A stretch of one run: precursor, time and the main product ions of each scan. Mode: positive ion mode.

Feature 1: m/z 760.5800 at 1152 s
mass|Abundance
184.0911|100
185.0689|27
186.0732|12

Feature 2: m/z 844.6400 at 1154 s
mass|Abundance
184.0738|100
661.5092|32
146.9822|28
623.5028|19
502.3318|16
822.5364|11
504.3452|10
601.5215|10
747.4955|9
639.5320|7
660.4991|6
785.5115|5
600.2973|4
355.1153|4
715.0063|4
343.1923|3
841.1375|3
529.7119|3

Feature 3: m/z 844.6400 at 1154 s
mass|Abundance
806.6758|100
785.6400|86
786.7692|44
807.7567|32
784.6306|19
184.1036|7
661.7286|6
659.6688|4
827.6536|4
826.5911|4
502.5474|3
808.7203|3
809.6630|3
814.6860|3
773.5562|3
791.4656|2
780.9294|2

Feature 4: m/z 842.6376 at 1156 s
mass|Abundance
659.5024|100
146.9819|36
184.0734|31
637.5178|15
783.4944|13
187.1856|4
114.9875|3
365.8228|3
362.8126|3
811.3159|3
281.8219|3
617.6593|3
259.0289|3
308.9220|3
398.2705|3
388.3953|3

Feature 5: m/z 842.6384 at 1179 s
mass|Abundance
783.5543|100
784.6171|74
782.6104|11
184.0635|11
657.6032|5
825.5291|3
659.6642|3
824.6118|2

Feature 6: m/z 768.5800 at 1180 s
mass|Abundance
184.0097|100
185.0383|19
527.3556|9
709.5464|6
186.0416|4
526.3444|3
528.3478|3

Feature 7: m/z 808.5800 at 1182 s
mass|Abundance
748.5729|100
184.0923|42
749.5371|32
624.5724|12
747.6776|11
625.5602|4

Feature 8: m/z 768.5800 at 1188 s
mass|Abundance
184.0610|100
185.0304|20
709.5589|11
527.4506|7
186.0623|6
528.3305|4
526.4483|4
627.4136|2
587.6861|2

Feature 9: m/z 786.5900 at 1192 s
mass|Abundance
184.0538|100
786.5891|25
185.0237|17
743.4553|11
186.0417|4
661.5753|2
662.5956|2

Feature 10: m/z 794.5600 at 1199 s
mass|Abundance
735.6212|100
184.1020|25
611.5870|15
734.9567|7

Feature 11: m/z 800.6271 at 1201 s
mass|Abundance
184.0380|100
742.6279|51
771.4335|28
741.6118|18
184.9978|16
464.4039|13
782.6370|12
676.6287|10
186.1633|8
740.8776|6
490.4887|5
783.5250|4
757.5859|4
465.3790|4
502.4733|4
611.6584|3
659.9769|3
462.4666|3

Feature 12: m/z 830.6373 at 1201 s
mass|Abundance
184.0737|100
647.5620|98
146.9823|21
771.5623|21
647.4260|14
646.5488|12
185.0778|7
464.3538|7
445.2666|5
790.8221|5
502.3311|5
194.0332|5
341.1009|4
515.1730|4
143.1106|4
655.7234|4
737.6084|4
119.9641|4

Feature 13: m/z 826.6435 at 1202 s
mass|Abundance
767.5840|100
808.7086|50
766.7893|40
768.6741|40
184.0889|33
462.3854|29
464.3780|25
809.6739|23
791.5255|23
643.4788|16
603.5280|16
764.4426|16
797.5681|13
796.5594|12
795.8805|10
794.7761|10
641.5749|10
463.3768|10

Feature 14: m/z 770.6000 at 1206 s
mass|Abundance
184.0360|100
185.0192|22
186.0689|6
503.4621|3

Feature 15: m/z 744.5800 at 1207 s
mass|Abundance
184.0359|100
185.0664|12
503.4442|3
186.0416|3
603.5964|3
502.3884|2

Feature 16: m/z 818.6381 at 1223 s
mass|Abundance
760.6358|100
184.0576|13
759.6277|12
677.7009|3
758.7368|3
801.6549|2
676.2819|2

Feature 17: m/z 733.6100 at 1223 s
mass|Abundance
184.0737|100
185.0773|26
186.0779|11

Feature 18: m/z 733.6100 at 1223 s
mass|Abundance
184.0666|100
185.0654|26
715.6316|17
186.0838|11

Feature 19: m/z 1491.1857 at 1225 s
mass|Abundance
943.6852|100
760.6292|67
731.6167|48
774.6547|8
745.6071|3

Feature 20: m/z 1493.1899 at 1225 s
mass|Abundance
944.8104|100
945.7533|69
761.7430|65
943.7976|47
732.7300|43
760.7189|40
762.7469|35
731.7098|33
733.7859|28
775.8075|10
774.9071|5
864.8180|4
1434.3192|3
746.8334|3
745.7657|3
776.8972|2

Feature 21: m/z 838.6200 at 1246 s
mass|Abundance
184.0596|100
185.0297|18
186.0542|5

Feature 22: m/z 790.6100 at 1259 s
mass|Abundance
184.0405|100
185.0460|40
186.0327|33
187.0563|7
747.5639|7
649.5850|6
731.6765|4

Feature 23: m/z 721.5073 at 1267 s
mass|Abundance
184.0377|100
597.3792|16
703.5602|16
185.1568|15
283.2206|11
663.2071|11
575.6223|10
591.4489|8
704.7055|7
661.5199|7
694.6821|5
186.0856|5
467.5623|5
668.5437|5
289.1278|4
535.4241|4
280.3515|4
710.8367|4

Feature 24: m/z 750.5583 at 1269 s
mass|Abundance
184.0366|100
625.5888|51
626.5792|47
185.0735|18
364.2421|14
390.3305|12
663.5134|11
392.3548|9
706.6133|8
732.5861|7
707.5776|6
387.3267|5
651.5754|5
186.1558|4
603.6349|3
361.3540|3
359.3412|3
652.7866|3

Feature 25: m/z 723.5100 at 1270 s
mass|Abundance
664.5049|100
663.3585|55
705.5634|46
599.5550|45
625.6297|39
706.6002|36
184.0628|25
704.7657|21
714.6762|18
598.7985|16
185.0578|14
186.1951|14
577.5195|10
665.6176|8
593.3534|8
576.7125|8
679.6530|7
635.5873|7

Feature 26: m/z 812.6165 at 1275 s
mass|Abundance
184.0493|100
753.5863|19
794.8030|5
752.6398|4
185.0578|4
793.8360|3

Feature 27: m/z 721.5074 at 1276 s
mass|Abundance
184.0737|100
185.0774|26
186.0781|13
125.0003|2

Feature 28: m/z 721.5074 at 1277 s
mass|Abundance
184.0288|100
185.0425|22
186.0720|11
703.5477|5
597.6338|4
283.3326|4
479.4529|4
702.7531|3
704.6838|3
255.1676|2
591.4225|2
663.5541|2

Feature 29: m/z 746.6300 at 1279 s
mass|Abundance
184.0511|100
605.6174|40
185.0550|18
728.7517|8
604.6402|5
603.6188|3
186.0434|3
505.4511|2

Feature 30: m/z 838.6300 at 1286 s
mass|Abundance
184.0608|100
778.6296|24
779.5863|20
185.0847|8
777.6553|5
654.7150|3
186.0226|2

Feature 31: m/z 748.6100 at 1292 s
mass|Abundance
184.0467|100
185.0352|21
186.0491|6

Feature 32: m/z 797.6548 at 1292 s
mass|Abundance
184.0330|100
779.6539|15
737.5551|8
738.5429|6
185.0509|4
755.5414|3

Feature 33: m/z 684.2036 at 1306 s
mass|Abundance
341.0184|100
359.0291|87
355.0707|71
221.0848|46
429.0893|43
266.2846|35
149.0452|32
225.0433|31
285.0099|21
281.0516|18
400.9855|17
239.0954|17
299.0623|13
147.0659|7
475.0038|7
223.0641|7
207.0328|7
266.9995|7

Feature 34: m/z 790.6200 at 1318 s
mass|Abundance
184.0998|100
185.0274|16
747.5001|8
186.0376|3

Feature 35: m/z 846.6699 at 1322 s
mass|Abundance
788.7131|100
661.7013|16
787.7672|11
184.1483|4
817.1286|4
504.4333|2

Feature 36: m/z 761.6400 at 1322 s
mass|Abundance
184.0421|100
185.0746|28
743.7366|20
186.0571|11
742.8666|2

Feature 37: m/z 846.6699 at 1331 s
mass|Abundance
788.7248|100
787.6224|89
661.7329|32
816.7400|8
837.5413|6
829.7339|6
828.9809|5
833.8708|4
663.6597|4
816.1136|4
531.2275|3
705.7191|3
629.6811|3
184.0447|2

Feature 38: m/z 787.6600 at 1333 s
mass|Abundance
184.0497|100
185.0549|25
769.5817|19
186.0200|8

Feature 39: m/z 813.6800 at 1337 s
mass|Abundance
184.0901|100
185.0579|20
795.7747|17
794.7908|15
186.0489|5

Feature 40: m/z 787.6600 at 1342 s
mass|Abundance
184.0548|100
185.0238|20
769.7493|15
768.7089|6
186.0080|6
663.6394|3

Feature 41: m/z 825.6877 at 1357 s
mass|Abundance
184.0203|100
766.6136|27
765.6509|20
807.7095|14
796.3452|10
185.0158|7
795.4848|6
642.5530|3
764.7741|3

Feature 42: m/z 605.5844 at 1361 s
mass|Abundance
588.5043|100
570.5663|56
299.2330|55
346.3316|47
569.6761|5
300.2396|3
586.6393|3

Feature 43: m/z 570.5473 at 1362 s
mass|Abundance
225.2540|100
299.2946|97
328.3701|37
553.4712|19
135.1655|16
149.1755|13

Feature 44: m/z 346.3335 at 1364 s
mass|Abundance
135.1185|100
121.1324|99
271.3294|70
328.3185|43
158.2033|37
81.1156|33
93.0832|24
107.1119|24
163.1492|23
329.2429|23
290.3578|19
100.1194|17
82.0572|15
125.1695|14
126.1636|13

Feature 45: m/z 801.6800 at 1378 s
mass|Abundance
184.0719|100
185.0225|16
782.7250|9
783.7375|9
186.0527|3

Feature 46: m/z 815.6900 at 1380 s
mass|Abundance
184.0602|100
797.7888|34
185.0559|28
186.0589|8
691.6716|6
796.7495|3
690.6838|3

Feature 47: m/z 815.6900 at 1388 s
mass|Abundance
184.0789|100
185.0520|24
797.7536|22
796.7585|7
186.0538|7

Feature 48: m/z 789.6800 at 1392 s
mass|Abundance
184.0449|100
185.0015|18
770.7348|16
771.7448|8
186.0228|3

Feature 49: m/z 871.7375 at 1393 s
mass|Abundance
871.7506|100
688.7013|52
812.7459|51
813.6737|44
853.7667|31
811.9249|15
687.7642|10
852.5284|10
854.8483|7
855.6166|6
689.6411|5
835.9105|4
748.1095|4
632.9948|4
841.6150|3
633.6540|3
749.6896|3
863.1979|2

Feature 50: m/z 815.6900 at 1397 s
mass|Abundance
184.0775|100
797.8387|30
185.0448|29
186.0966|10
797.2065|2

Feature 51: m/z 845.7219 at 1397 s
mass|Abundance
184.0738|100
612.6096|19
521.3342|10
613.6121|10
104.1071|10
521.8301|10
185.0776|9
264.2690|8
520.8317|6
630.6254|6
186.0787|6
522.3263|4
491.7914|4
369.9780|4
390.3755|3
352.8973|3
631.6336|2
491.2929|2

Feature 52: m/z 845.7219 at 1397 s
mass|Abundance
836.3953|100
816.0396|40
630.6855|31
837.2595|31
816.7242|29
827.7401|25
529.9951|16
631.6575|15
183.9935|14
754.2640|10
460.4087|7
786.6301|6
530.7835|6
806.9517|6
461.4284|6
828.6808|5
785.5790|4
531.4166|4

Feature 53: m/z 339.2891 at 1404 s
mass|Abundance
265.2189|100
247.2632|55
135.0647|23
121.1181|21
149.1805|17
321.2684|15
81.0978|14
109.0631|14
97.0681|12
123.0412|11
163.1306|11
111.1036|9
165.1611|8
83.1059|8
151.1583|6
107.1411|6
139.1818|5
153.1850|4

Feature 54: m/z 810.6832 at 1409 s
mass|Abundance
184.0736|100
627.5887|40
628.5940|33
752.5867|19
751.5806|16
146.9820|9
185.0772|7
626.5862|6
125.0001|4
283.2646|3
264.2707|2

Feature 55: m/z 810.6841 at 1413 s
mass|Abundance
184.0736|100
627.5891|77
626.5845|57
751.5811|35
750.5789|22
146.9819|19
264.2692|5
185.0771|5
278.2834|4
283.2632|4
311.2920|3
124.9996|3
555.3534|2

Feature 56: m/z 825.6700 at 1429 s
mass|Abundance
766.5995|100
642.6081|71
641.6053|26
825.6758|24
765.5980|23
640.6015|8
146.9821|7

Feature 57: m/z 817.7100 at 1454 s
mass|Abundance
184.0385|100
799.7998|25
185.0447|25
186.0813|7

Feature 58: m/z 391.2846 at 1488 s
mass|Abundance
391.2904|100
148.9803|56
280.1057|49
279.0905|27
149.9764|27
113.0435|24
374.3102|21
375.1528|21
166.9991|13
262.1801|10
114.1437|7
168.1512|7
357.2235|7
260.7951|6
373.3818|6
332.2454|4
356.2182|3
195.1545|3

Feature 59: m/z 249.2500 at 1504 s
mass|Abundance
132.0979|100
118.0960|26
231.1405|17
203.1759|3
189.1393|3
191.1106|2
207.1951|2

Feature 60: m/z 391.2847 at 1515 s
mass|Abundance
148.9806|100
280.1458|85
279.1443|44
149.9972|43
374.2391|36
113.0784|34
375.1261|30
167.0078|20
332.0802|18
71.0781|17
262.1003|16
114.1417|15
373.3177|10
168.0238|9
261.1386|9
357.1552|8
333.2548|8
356.2084|5

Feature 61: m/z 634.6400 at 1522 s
mass|Abundance
616.6560|100
265.2817|35
615.7553|35
264.2960|29
266.2434|18
634.6394|15
604.6797|11
603.7097|5
283.2718|4
617.3508|4
369.4132|4
282.3097|3
368.4161|3
284.2953|3
614.9001|3

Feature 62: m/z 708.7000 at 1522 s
mass|Abundance
690.7108|100
650.6968|55
691.5419|39
632.6344|25
648.4612|19
663.4941|18
409.2979|13
673.5460|11
649.3290|9
437.3769|8
672.5941|7
465.4693|6
623.0239|6
689.4900|6
662.5717|5
309.3303|5
452.3539|5
603.6663|4

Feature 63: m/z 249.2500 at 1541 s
mass|Abundance
132.1570|100
118.1070|28
231.1496|14
189.0513|3
207.1222|3
191.1418|2

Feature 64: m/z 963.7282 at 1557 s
mass|Abundance
655.5771|100
945.7945|23
291.2559|22
347.2803|14
946.8079|3
329.3066|2

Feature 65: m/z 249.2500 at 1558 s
mass|Abundance
132.1207|100
118.1437|29
231.1417|14
203.1366|3
189.1447|2
207.1410|2

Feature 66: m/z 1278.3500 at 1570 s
mass|Abundance
355.0575|100
429.1234|86
503.0861|56
430.0804|39
356.0171|38
281.0802|38
431.1455|35
1261.1471|30
504.1237|29
356.9799|26
505.0708|24
341.0422|19
282.0534|12
1260.3628|11
342.0934|9
369.2469|8
325.0180|8
578.2065|8

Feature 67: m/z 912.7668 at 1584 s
mass|Abundance
184.0737|100

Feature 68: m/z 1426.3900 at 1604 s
mass|Abundance
429.1265|100
355.0696|74
503.0783|52
430.0831|43
341.1092|30
356.0122|26
505.1664|25
504.1331|19
431.0965|17
357.0551|17
1409.2123|15
342.1533|11
325.0594|10
327.0357|9
415.0662|7
342.9961|7
359.0032|6
325.9527|5

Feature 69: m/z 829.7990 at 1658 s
mass|Abundance
570.5485|100
523.4729|54
109.1012|8
272.2984|6
225.2231|6
655.8109|6
682.3948|6
531.2917|5
502.5354|5
216.8956|5
109.1479|5
91.0492|5
472.3745|5
474.8686|5
577.4888|5
123.8788|4
438.4485|4

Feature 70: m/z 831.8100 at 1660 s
mass|Abundance
572.5463|100
571.6841|96
524.5746|36
525.5214|31
570.7842|30
523.6065|14
814.8489|13
575.6058|4
813.8240|3

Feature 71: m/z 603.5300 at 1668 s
mass|Abundance
265.2695|100
320.3133|67
319.3228|54
546.5292|44
528.5361|41
263.3002|32
339.3323|32
321.3067|31
266.2768|28
264.2766|27
340.3436|22
247.2839|20
529.5133|20
510.5159|17
245.2926|15
584.5179|14
135.1524|13
246.2783|12

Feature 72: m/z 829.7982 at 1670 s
mass|Abundance
570.5482|100
523.4731|48
225.2218|11
272.2970|7
95.0854|6
109.1013|4
123.1171|3
135.1168|3
111.1171|2
299.2573|2
254.2866|2

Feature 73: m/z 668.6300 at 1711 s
mass|Abundance
370.3628|100
311.3199|93
283.2861|91
650.7279|89
371.3753|61
369.3206|44
651.6773|13
610.5429|10
632.6600|7
608.4006|5
660.5784|4
395.4132|4
284.1915|3
372.0577|3
313.3422|3
633.5889|2
581.5213|2
580.4698|2

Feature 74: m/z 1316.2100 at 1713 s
mass|Abundance
1316.2258|100
1298.2361|23
1299.3339|6
1267.0018|5
1230.8170|4
995.7639|4
665.5941|4
1266.0944|4
1168.2811|3
1281.5350|3
661.7537|3
965.7009|3
1215.1847|3
1279.0721|3
696.7649|3
887.0001|3
1046.2114|2
785.7422|2

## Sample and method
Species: Homo sapiens
Instrument: LTQ Velos ETD
Method: LC-MS/MS lipidomics, positive mode
Material: blood plasma
Dataset: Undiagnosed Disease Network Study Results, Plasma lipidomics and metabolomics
